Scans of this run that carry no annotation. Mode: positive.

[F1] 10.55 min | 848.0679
549.534;100
574.584;60
577.503;51
550.499;50
548.510;42
830.761;41
562.510;34
547.527;33
548.530;25
550.524;17
575.514;9
574.602;9
574.492;9
547.463;8

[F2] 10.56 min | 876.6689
577.516;100
603.532;88
575.502;46
579.532;39
605.548;11
859.774;9
265.252;4
873.999;3

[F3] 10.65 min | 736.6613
736.660;100
88.077;31
88.113;15
701.573;4
431.279;2
116.144;2
178.997;1
683.565;1
70.068;1
334.171;1
333.164;1
369.354;1
579.529;1
734.303;1

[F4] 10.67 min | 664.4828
369.353;100
629.535;15
608.399;12
552.343;10
495.266;6
647.571;5
647.448;4
161.134;4
647.591;4
552.321;3
496.259;3
147.115;3
189.165;3
496.279;2
287.279;2
233.222;2

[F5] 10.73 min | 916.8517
617.549;100
603.532;70
898.894;33
619.567;30
615.531;23
601.517;14
605.552;11
899.801;10
643.560;9
575.504;8
634.648;8
629.551;7
614.621;7
858.762;6
591.533;5
264.269;5
645.580;4
593.550;4
631.567;4
589.513;3
632.634;3
573.490;2

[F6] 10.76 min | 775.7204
775.711;100
100.113;25
184.075;8
715.490;6
445.209;6
101.114;5
715.455;5
369.346;5

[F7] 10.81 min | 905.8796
606.554;100
604.538;96
605.550;44
603.533;39
608.568;29
607.565;15
632.567;12
576.506;6
631.568;5
888.811;5
578.523;3
575.506;3
580.536;3
577.517;2

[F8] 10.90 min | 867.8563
580.538;100
579.534;51

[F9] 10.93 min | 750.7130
750.711;100
100.113;46
88.113;12
370.354;7
369.354;6
322.215;4
381.232;3
83.088;3
361.271;2
609.527;2
715.592;2
382.231;2
321.213;1
663.442;1

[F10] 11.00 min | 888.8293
591.571;100
589.554;88
615.572;65
871.811;35
593.586;24
617.584;21
601.517;20
565.555;17
603.535;15
587.541;14
787.601;12
573.491;8
575.501;7
645.620;6
643.609;6
619.603;5
577.517;4
828.712;4
537.529;4
671.631;4
605.548;3
629.560;3

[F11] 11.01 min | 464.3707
74.098;100
447.108;39
343.010;32
422.243;17
431.099;13
343.042;11
88.116;10
422.191;8
341.019;4

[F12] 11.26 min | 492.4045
102.129;100
492.406;44
475.298;12
363.173;7
419.237;5
307.105;4
100.113;3
251.043;2
60.084;2

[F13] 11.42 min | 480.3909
480.394;100
88.113;87
89.116;28
372.971;10
88.076;4
393.238;3
445.369;3
281.056;3
90.118;2
393.210;2
379.229;2
339.289;2

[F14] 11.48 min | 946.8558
946.855;100
649.588;99
647.573;32
369.351;3

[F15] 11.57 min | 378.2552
279.094;100
256.963;23
100.112;22
297.009;21
257.966;21
201.046;19
361.101;15
343.227;13
311.022;10
361.245;7
149.018;7
336.177;6
317.918;6
255.979;6
224.956;5
280.983;5
295.174;5
295.215;5
293.175;5
267.004;4
199.940;4
88.112;4
295.117;4
284.965;4
283.005;4
318.033;3
204.974;3
295.086;3
284.981;3
276.941;3
275.931;3
271.931;3
257.934;2
83.087;2
240.913;2
231.014;2

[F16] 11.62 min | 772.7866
772.788;100
755.760;85
475.522;39
492.550;7
279.233;5
643.641;4
298.272;3
571.615;3
184.072;3
125.132;2
111.117;2
545.526;2
97.103;2
531.513;2

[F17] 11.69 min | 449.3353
449.340;100
59.063;46
366.210;7
350.336;4
84.082;2
88.111;2
366.176;2
102.126;1
407.191;1
300.997;1

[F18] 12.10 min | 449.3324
59.063;100
366.209;9
88.114;5
405.018;5
389.071;4
350.338;4
366.229;3
366.176;3
362.227;3
84.080;2

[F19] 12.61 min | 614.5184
614.514;100
100.113;21
579.374;13
281.012;9
563.341;8
597.384;4
549.321;3
252.988;3
521.265;3
266.999;2
295.030;2
309.043;2
597.447;2
579.530;2
597.473;2
83.089;2
415.249;1
311.070;1
597.409;1
533.290;1
596.407;1
297.010;1
551.345;1
224.950;1
459.020;1
238.967;1
429.243;1
579.561;1
551.282;1
515.337;1
313.273;1
554.169;1
309.078;1
612.581;1
133.088;1

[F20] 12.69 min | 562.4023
562.398;100
88.113;22
88.078;3
100.110;1
359.178;1

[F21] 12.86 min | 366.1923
279.093;100
88.113;37
201.047;13
223.109;4
296.920;4
263.021;3
282.184;3
261.999;3

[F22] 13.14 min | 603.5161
603.510;100
88.113;23
89.117;5
526.205;4
88.078;4
543.238;2
538.266;2
89.079;1

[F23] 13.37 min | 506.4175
116.144;100
506.417;46
88.113;21
471.228;11
423.240;5

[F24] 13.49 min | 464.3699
464.372;100
74.098;78
447.120;25
343.016;15
381.216;8
429.089;6
341.013;5
431.102;5
88.113;5
431.083;5
447.183;2
342.016;2

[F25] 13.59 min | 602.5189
88.113;100
88.077;21
525.223;11
537.252;7
542.241;3
217.123;3
100.113;2

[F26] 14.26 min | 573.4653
573.462;100
59.063;26
522.286;3
513.246;3
513.203;2
513.172;1
261.104;1
455.225;1

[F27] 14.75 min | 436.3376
436.340;100
149.023;59
391.286;55
263.054;13
88.113;12
375.979;12
353.208;11
167.033;10
279.156;8
348.030;6
113.141;5
271.972;4
419.323;4
213.937;3
353.183;3
332.037;3
297.928;3
102.129;3
271.979;3
261.153;3
419.309;2
349.185;2
315.925;2
127.089;2
279.167;2
335.183;2
100.114;1
84.082;1

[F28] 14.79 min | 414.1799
88.113;100
378.920;23
414.182;18
102.128;12
353.944;7
88.078;7
302.143;6
355.149;4
74.099;4
190.018;3
396.936;3
395.948;3
266.034;3
189.015;3
396.912;2
353.934;2
100.112;2
224.972;2

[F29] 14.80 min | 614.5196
614.517;100
100.113;28
563.341;12
579.381;10
281.016;10
597.380;7
597.457;6
266.997;3
551.314;3
549.321;3
579.538;3
252.986;3
309.048;3
295.031;2
597.411;2
295.040;2
549.340;1
83.086;1
238.969;1
579.351;1
309.077;1
341.312;1
561.343;1
489.055;1
579.510;1
535.279;1
527.302;1
521.262;1
224.959;1
415.236;1

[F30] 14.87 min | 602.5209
88.113;100
88.076;24
525.216;11
212.156;7
482.218;6
542.209;6
585.303;6
503.301;4
100.112;4
600.572;4
585.439;4
584.306;4
525.235;4
520.244;4
515.317;4
413.283;3
555.248;3
549.295;3
542.268;3
515.297;3
212.121;3
419.216;2

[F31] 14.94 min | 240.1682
127.087;100
85.041;53
180.979;28
240.171;26
198.089;11
198.126;7
149.024;7
181.100;4
157.972;4
223.126;4
156.078;4
198.156;4
84.082;4
139.087;4
223.104;3
164.076;3
195.120;3
153.101;2
177.055;2

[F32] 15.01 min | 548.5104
475.414;100
548.503;86
419.351;83
149.059;39
167.070;19
107.049;17
531.475;14
163.111;6
219.175;4
88.113;3
205.123;3
513.410;2
102.129;2

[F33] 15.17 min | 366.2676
279.093;100
88.113;42
201.047;10
223.107;5
282.174;3
324.195;3
181.062;2
331.255;2

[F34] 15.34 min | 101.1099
101.112;100
84.090;37
56.061;29
59.063;22
55.057;19
83.087;4
60.048;3

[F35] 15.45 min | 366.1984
279.092;100
88.113;38
366.202;25
201.046;14
283.139;4
314.925;4
324.190;3
263.022;3
331.247;3
305.988;3
282.178;3
223.107;3
331.953;3
349.228;2
265.158;2

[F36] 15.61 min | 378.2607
279.093;100
378.260;40
257.968;24
256.964;18
100.111;17
201.046;12
318.031;6
297.007;5
295.139;5
295.177;5
88.113;5
255.978;4
257.921;4
231.019;4
84.080;4
336.194;3
317.908;3
105.029;2
187.030;2

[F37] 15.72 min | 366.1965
279.092;100
88.113;37
366.198;32
201.045;15
261.998;3
223.102;2
286.897;2

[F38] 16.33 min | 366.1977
279.093;100
88.113;38
366.199;37
201.045;12
296.917;4
263.016;3
331.948;3
282.180;2
223.107;2

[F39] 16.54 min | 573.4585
573.464;100
59.063;22
513.195;5
261.103;3
513.180;1
453.191;1
513.264;1
415.269;1

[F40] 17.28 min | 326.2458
88.113;100
326.245;82
309.230;17
265.987;16
181.014;13
284.161;9
265.960;9
239.154;9
84.082;7
223.977;6
100.114;6
88.077;6
89.116;5
164.998;5
266.147;5
117.092;5
243.184;4
107.968;4
175.131;4
309.175;4
205.974;4
127.087;4
240.968;4
308.191;3
284.189;3
266.984;3
239.140;3
225.083;3
59.053;3
197.093;3
309.184;2
309.261;2
138.969;2
243.161;2
224.105;2

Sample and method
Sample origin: Homo sapiens
Clinical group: scleroderma, low risk of PAH
Material: plasma
Treatment: peak exercise
Method: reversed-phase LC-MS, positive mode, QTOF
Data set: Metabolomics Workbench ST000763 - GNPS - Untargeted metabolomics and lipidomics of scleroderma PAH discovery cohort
